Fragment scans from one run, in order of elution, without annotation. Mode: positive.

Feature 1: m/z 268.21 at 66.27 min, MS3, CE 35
148.4944 17
212.0940 100
213.0314 6
253.2441 7

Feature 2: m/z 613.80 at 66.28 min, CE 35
325.0359 78
365.3636 33
367.1390 27
433.3332 38
434.0462 24
438.4625 33
441.0950 33
451.3958 34
478.1219 30
483.5665 50
523.2555 66
526.3328 100
531.1381 43
541.9039 24
577.1760 24
595.0499 100
595.8450 63
596.6431 67

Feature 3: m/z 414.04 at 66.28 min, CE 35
168.9977 7
199.1256 5
202.9991 12
237.2067 16
250.2956 8
255.0717 6
271.1591 6
282.9526 31
294.3492 5
310.1726 8
324.1266 52
339.2260 6
341.0753 6
368.2701 7
377.2454 10
395.3917 100
396.4689 75
405.1909 8

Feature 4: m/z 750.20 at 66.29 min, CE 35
414.4318 14
470.6738 11
529.2085 100
564.2560 78
570.2033 48
606.0276 16
722.8925 38

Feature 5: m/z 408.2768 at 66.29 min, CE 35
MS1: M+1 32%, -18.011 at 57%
154.8986 17
175.1478 18
230.1829 21
243.2541 21
251.1387 27
264.7683 21
306.0746 19
318.2691 100
320.1969 26
337.2407 22
344.4058 37
348.6528 18
352.2037 17
355.1209 25
362.1905 44
367.4240 17
372.7754 49
391.3541 59

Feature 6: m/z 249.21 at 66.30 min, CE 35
114.9353 37
116.9201 7
159.0157 4
172.1392 6
173.0306 100
174.9389 10
176.8522 3
184.7949 3
189.0860 5
192.9924 10
203.0473 4
219.0916 2
220.1122 3
227.8066 2
230.9761 38

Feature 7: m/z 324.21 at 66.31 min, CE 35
211.9798 3
268.2542 100

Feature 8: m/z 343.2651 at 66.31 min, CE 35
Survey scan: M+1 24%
259.0251 3
269.0968 4
285.1080 3
289.1490 4
301.1100 5
307.2512 8
324.7365 4
325.3387 100

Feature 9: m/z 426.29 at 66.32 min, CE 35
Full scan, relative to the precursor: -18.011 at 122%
205.1541 17
221.0407 30
265.1364 16
339.1547 10
348.7684 24
380.3663 5
385.4468 19
388.3361 53
389.8758 9
396.0277 16
397.1841 11
402.8498 11
408.2044 100

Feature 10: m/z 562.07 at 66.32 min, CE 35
334.3158 29
350.8676 9
363.3578 31
410.2722 48
429.0124 34
441.3936 37
442.7329 33
444.4044 27
447.5153 16
467.9143 100
503.1269 52
504.0749 20
512.0092 12
516.1578 22
517.5876 41
530.5852 37
531.4222 43
544.4610 19

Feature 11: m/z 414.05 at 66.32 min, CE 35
127.0044 12
214.0263 25
220.1682 19
230.1126 12
241.1592 22
248.7468 20
257.0953 22
262.3223 44
295.1650 19
299.1475 12
312.2590 12
323.9158 31
325.3466 27
339.9937 15
368.3196 12
395.1840 49
396.2507 100
405.2784 27

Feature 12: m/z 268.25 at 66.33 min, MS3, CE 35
212.1319 100
252.2056 3

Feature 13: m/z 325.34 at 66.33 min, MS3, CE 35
128.9552 19
142.8369 15
155.0590 26
170.9649 13
181.0060 25
197.2378 25
223.3162 17
225.2736 18
237.0340 16
243.2271 17
247.1670 68
261.0581 13
265.2677 17
269.2617 25
277.1025 32
279.1358 13
289.2653 46
307.3690 100

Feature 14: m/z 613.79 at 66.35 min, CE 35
235.0590 56
322.2377 43
354.4119 30
381.6541 31
451.4945 90
494.2238 66
508.3706 100
538.2523 41
567.2642 26
596.2115 55

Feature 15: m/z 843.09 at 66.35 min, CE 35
300.3302 17
446.3695 31
538.2247 27
544.4869 44
657.8658 26
683.4571 15
707.3625 56
711.4333 37
751.4760 30
771.0035 37
798.6079 14
807.3480 100
816.8536 17
826.5380 100

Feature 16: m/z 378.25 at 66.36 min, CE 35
135.1652 6
145.0120 22
161.0413 16
172.2077 81
191.0001 7
194.9474 53
199.2183 14
258.1324 17
289.2716 59
304.3033 8
329.1949 65
332.3982 19
333.1180 25
342.0766 71
343.1216 57
348.0143 11
360.3065 100

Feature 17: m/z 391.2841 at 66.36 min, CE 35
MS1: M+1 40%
130.0336 14
163.0124 14
167.0119 24
208.9629 28
254.1363 18
275.0572 13
279.2283 49
280.1490 51
280.9491 15
302.1537 24
305.0787 14
313.2668 45
346.3634 16
351.1761 43
357.0229 55
360.9210 29
374.3814 100
383.4419 17

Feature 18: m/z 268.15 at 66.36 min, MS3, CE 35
211.9964 100
224.2488 2
252.1180 12

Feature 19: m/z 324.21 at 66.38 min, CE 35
268.1489 100

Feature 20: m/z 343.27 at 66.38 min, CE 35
180.9196 3
253.1120 7
269.2744 4
270.9059 3
307.1733 3
325.2498 100
325.9656 2

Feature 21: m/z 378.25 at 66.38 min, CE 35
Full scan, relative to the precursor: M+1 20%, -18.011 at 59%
122.9453 15
130.9598 25
161.1181 18
191.0901 21
198.1595 11
198.9384 11
203.2287 32
259.9231 8
277.7138 19
279.1461 11
288.0913 49
289.2527 7
297.2944 11
331.0786 10
342.6895 53
343.3633 63
360.1783 100
361.2982 33

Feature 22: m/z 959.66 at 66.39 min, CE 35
443.3264 100
881.8560 83
944.2898 75
957.2703 84

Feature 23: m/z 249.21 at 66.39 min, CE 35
104.9530 2
116.9151 4
145.0191 2
154.8863 4
172.9021 100
181.2204 2
193.0256 3
203.0426 4
207.0006 5
208.8859 3
213.2449 5
231.1508 21
239.7286 3

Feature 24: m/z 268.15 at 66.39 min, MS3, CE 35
212.1484 100
252.1459 7

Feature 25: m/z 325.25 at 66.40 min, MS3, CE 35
104.6335 5
120.9449 7
150.8515 23
169.0874 13
171.0945 9
172.8574 5
180.9519 11
195.1912 7
197.1340 9
215.2704 4
229.0821 6
234.1831 8
247.0824 41
269.3079 6
297.3939 11
305.3854 6
307.2863 100
308.4826 8

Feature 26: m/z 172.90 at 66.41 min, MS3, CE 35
58.9468 100

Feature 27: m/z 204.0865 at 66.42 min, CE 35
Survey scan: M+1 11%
95.9398 13
109.9532 2
113.9902 61
125.9318 24
126.9369 4
137.9453 33
143.9514 12
149.9051 11
156.0426 23
167.9950 100
186.0919 34

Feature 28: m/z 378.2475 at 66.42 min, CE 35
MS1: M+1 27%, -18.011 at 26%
125.1094 27
147.1343 14
150.9718 31
157.0073 17
162.8306 16
169.0390 13
199.1363 28
254.8364 13
273.3412 28
288.9728 41
291.2465 13
328.8304 17
332.2686 14
334.3826 15
340.0672 15
343.0641 68
360.2873 100
361.0830 37

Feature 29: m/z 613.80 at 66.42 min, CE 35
220.1741 26
252.9855 14
302.6921 35
356.0900 8
362.1785 19
362.8331 60
367.7817 24
399.1380 11
417.3438 12
486.6783 10
509.1173 33
535.0674 15
555.5349 12
577.3177 82
583.0936 65
595.6954 100
596.4396 15
601.8880 35

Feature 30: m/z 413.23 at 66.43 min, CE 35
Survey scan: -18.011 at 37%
139.0248 7
173.0940 11
223.2144 6
239.2815 4
255.2328 5
257.2019 8
269.2459 21
274.1959 7
319.3576 9
323.1794 11
325.1832 9
327.1650 8
352.2936 6
353.2140 16
354.9774 8
367.3338 17
395.2957 100
398.7713 12

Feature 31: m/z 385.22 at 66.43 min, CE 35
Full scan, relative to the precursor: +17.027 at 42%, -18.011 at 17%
136.8956 5
150.0271 8
242.9620 5
258.9413 5
279.2930 6
281.1556 4
285.0521 15
295.2690 10
297.0908 12
311.2254 4
324.9838 30
330.8519 8
339.1720 6
349.0695 15
350.0951 8
358.1352 5
367.0512 100
376.2960 15

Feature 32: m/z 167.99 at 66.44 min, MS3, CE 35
93.6841 3
110.0009 100
126.0612 59
127.0159 22
137.8710 42
139.9964 5
149.8606 75

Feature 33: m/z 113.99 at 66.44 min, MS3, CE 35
95.9247 100

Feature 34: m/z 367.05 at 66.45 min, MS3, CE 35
139.0436 12
187.0128 18
267.0142 14
273.0995 11
307.1456 15
331.3586 100
332.6210 22
337.0892 65
338.2597 21
339.3057 9
347.1042 35
349.0775 89

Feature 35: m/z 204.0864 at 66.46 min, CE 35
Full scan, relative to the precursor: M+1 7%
95.9668 17
97.0328 3
113.9056 62
125.9160 18
137.9069 27
144.0728 14
145.1066 2
150.0333 8
155.9340 14
162.0720 5
168.0302 100
186.0843 31

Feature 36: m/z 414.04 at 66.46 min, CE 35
246.1325 4
255.1768 9
265.2434 3
276.0396 3
294.0999 24
297.1103 6
302.2820 4
313.1334 8
323.0282 4
324.0276 100
341.2567 4
353.1584 5
355.2230 3
378.1946 13
390.4701 4
395.3620 29
396.3911 17
404.8863 11

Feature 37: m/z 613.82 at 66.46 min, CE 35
300.7244 38
312.3760 14
409.3099 28
415.3237 20
437.4755 19
452.1988 39
460.8112 29
468.3775 22
509.0596 27
515.4586 23
523.0896 48
553.3480 39
567.1176 29
567.7205 14
593.0445 35
594.8666 100
596.0682 42
604.8251 37

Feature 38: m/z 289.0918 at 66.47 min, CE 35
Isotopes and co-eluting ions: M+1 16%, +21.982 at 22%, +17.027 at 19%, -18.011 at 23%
101.9223 3
126.9557 92
135.1716 5
138.9913 5
145.0390 7
163.1780 9
164.8365 5
175.0686 8
200.0099 22
202.8735 3
210.9681 11
215.0962 4
223.1789 7
241.1201 4
252.9971 29
261.0886 6
271.0945 100
280.1355 48

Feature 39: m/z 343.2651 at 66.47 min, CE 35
307.1192 3
325.1859 100
326.0447 7

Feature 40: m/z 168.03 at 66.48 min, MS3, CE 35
99.0233 2
107.9235 4
109.9321 80
122.0799 5
126.0424 63
127.0078 28
138.0142 33
150.0271 100

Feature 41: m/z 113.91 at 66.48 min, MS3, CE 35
95.8793 100

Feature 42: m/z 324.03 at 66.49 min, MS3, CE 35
203.8569 13
234.0025 100
252.1866 6
258.1417 6
269.9543 19
287.9736 30
306.0043 45

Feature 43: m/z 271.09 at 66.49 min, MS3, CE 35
96.8268 22
151.0645 41
153.0626 33
156.9563 9
175.2637 15
207.0820 20
243.1771 100
252.9518 70

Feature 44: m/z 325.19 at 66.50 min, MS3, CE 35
116.8175 39
129.1254 8
136.8494 19
151.3479 17
155.1545 19
165.1650 18
187.0210 21
197.0559 42
219.7137 17
247.6058 20
267.1441 13
283.0374 27
289.1751 29
297.3088 21
307.3489 100

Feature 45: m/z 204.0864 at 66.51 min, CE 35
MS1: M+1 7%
95.9451 13
97.0518 3
113.9093 65
125.9952 22
137.9778 36
143.9970 18
150.0380 9
156.0394 22
162.0435 4
163.0021 2
167.9128 100
185.9420 31

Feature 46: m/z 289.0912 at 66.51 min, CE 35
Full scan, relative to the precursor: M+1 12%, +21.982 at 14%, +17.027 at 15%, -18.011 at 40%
96.9723 18
145.1178 18
175.1539 8
231.1540 8
241.0338 6
252.7517 29
271.0474 100

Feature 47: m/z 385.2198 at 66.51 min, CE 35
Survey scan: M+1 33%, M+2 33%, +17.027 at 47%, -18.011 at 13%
209.1201 5
237.0393 4
259.0182 6
269.2554 4
277.1466 8
294.2419 5
295.1103 23
297.2946 3
311.3152 3
312.9071 5
325.0025 19
337.1205 6
339.2200 5
349.1397 17
350.1387 5
356.2149 4
367.0376 100
368.0199 8

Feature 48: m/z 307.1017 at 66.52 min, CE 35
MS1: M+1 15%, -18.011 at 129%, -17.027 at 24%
143.0396 4
145.0337 39
181.1047 9
206.9774 10
211.0431 7
217.0745 8
218.0465 4
229.0162 24
240.9680 10
243.0226 5
249.2507 7
253.1291 11
261.0035 15
263.2488 9
271.0900 27
279.0428 5
289.0127 100
298.1775 6

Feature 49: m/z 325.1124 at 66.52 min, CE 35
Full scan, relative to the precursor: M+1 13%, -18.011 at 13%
147.0376 4
183.9408 6
195.0777 9
213.0269 7
215.1559 5
228.1000 4
233.1292 3
236.0933 16
248.2668 5
258.7271 7
268.1480 29
269.2526 100
270.2009 23
272.1619 17
282.2436 4
289.8884 45
308.1249 24
309.0264 6

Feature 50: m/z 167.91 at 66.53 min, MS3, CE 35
68.9987 3
80.1499 6
109.8216 75
125.9519 100
127.1487 14
137.9042 30
150.0325 50

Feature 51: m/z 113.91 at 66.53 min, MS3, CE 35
71.6548 20
95.2664 50
95.8869 100

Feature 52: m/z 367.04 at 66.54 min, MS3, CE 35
227.3030 4
238.7018 7
247.1372 5
249.0466 3
271.1443 15
284.8398 7
293.1344 16
298.8949 7
303.0312 9
308.3025 2
311.1859 9
319.1303 5
321.1139 10
331.2679 5
339.6375 40
349.2422 100

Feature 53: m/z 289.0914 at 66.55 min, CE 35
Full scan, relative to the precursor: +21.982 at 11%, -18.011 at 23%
126.9908 46
144.9611 15
150.9837 4
161.0479 4
162.9193 9
165.0186 3
169.0173 4
179.0495 4
192.9337 4
200.1020 4
211.0830 4
222.9774 15
225.0605 8
235.1269 4
242.9966 8
253.0085 44
271.0637 100
280.1900 10

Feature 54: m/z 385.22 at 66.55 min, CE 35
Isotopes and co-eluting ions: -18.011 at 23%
181.1868 4
197.2044 5
209.2506 10
213.1786 6
223.0660 7
255.2250 10
265.1960 7
277.1866 32
295.1467 63
297.0690 13
321.1645 4
325.0818 25
339.3737 10
346.8838 10
349.1362 46
354.1751 7
367.2364 100
370.2862 5

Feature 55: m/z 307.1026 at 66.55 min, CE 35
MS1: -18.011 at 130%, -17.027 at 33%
117.0515 3
144.9908 37
210.8100 7
223.2185 21
242.8853 3
251.2743 4
260.8531 17
266.1089 3
271.2146 24
275.1665 4
279.1913 11
289.1208 100

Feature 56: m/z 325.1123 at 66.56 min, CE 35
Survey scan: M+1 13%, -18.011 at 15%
144.9531 9
163.8461 30
174.8875 9
186.1099 27
210.0185 13
224.2543 18
226.8656 7
249.1870 11
254.2020 77
259.8088 19
267.9904 30
269.2375 90
271.8397 30
282.1697 10
308.0781 100

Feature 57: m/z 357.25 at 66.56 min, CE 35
303.3726 3
311.2235 4
321.2699 7
339.1862 100
339.8373 3

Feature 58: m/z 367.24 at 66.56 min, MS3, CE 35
239.0783 3
253.2030 4
257.1909 2
278.8444 5
283.0905 2
285.3156 7
300.8911 11
311.0831 3
321.0588 3
323.5452 3
331.1637 39
339.0506 5
349.2039 100

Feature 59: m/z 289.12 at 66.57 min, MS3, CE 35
133.0526 35
137.2782 44
211.1795 100
215.1737 48
253.0899 49
271.1430 62

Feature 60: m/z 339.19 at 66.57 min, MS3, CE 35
116.9785 2
121.2870 2
129.1563 4
133.3816 3
146.9494 15
160.8476 3
194.8559 3
199.0082 16
200.8307 6
213.4198 6
215.2873 3
227.1025 6
229.0961 7
253.2259 2
274.8965 2
293.2939 7
303.4065 9
321.2374 100

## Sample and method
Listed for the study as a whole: food metagenome, blank sample
Mass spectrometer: LTQ-FT (Thermo Fisher Scientific)
Sample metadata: organism: food metagenome; food: Honey
Project: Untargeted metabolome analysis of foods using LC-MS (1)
